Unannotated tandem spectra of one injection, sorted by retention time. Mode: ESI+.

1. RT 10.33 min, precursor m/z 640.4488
high: m/z 640.4453
low: m/z 133.0833 283.2597 284.2643 311.2922 377.2127 638.6027

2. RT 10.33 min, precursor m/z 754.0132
high: m/z 184.0732
mid: m/z 87.0451 417.2470 575.4972 578.5389 733.4905 733.9881

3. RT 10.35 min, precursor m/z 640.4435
high: m/z 640.4439
low: m/z 283.2612 284.2619 311.2934 638.6063

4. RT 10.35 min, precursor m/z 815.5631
high: m/z 184.0732 815.5594
low: m/z 185.0781 812.6166 813.6168

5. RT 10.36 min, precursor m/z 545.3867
high: m/z 545.3837
low: m/z 389.2509

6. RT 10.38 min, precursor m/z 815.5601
high: m/z 184.0728 815.5599
mid: m/z 812.6165
low: m/z 185.0762 813.6177

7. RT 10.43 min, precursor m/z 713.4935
high: m/z 713.4922
mid: m/z 575.5109 711.4326

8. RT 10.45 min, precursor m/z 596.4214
high: m/z 596.4172
low: m/z 289.1657 558.0194 593.3763

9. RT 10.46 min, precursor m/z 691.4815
high: m/z 691.4796
low: m/z 190.9009 575.5103 597.4906

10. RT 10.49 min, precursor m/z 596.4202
high: m/z 596.4201
low: m/z 133.0843 593.3796

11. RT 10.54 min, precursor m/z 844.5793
high: m/z 844.5813
low: m/z 157.1008 215.1445 447.2962 505.3347 563.3745 621.4204 679.4520 737.4922

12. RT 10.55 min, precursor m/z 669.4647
high: m/z 667.4050 669.4670
mid: m/z 575.5031
low: m/z 145.1042 576.5078 622.0324

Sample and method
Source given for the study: food metagenome
Instrument: maXis
Extract: ethanol-water
Material: food
Method: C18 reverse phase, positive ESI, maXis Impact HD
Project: GFOP - Food - Plate1-26;28
Tags: Food, Global FoodOmics, GFOP, Beverage
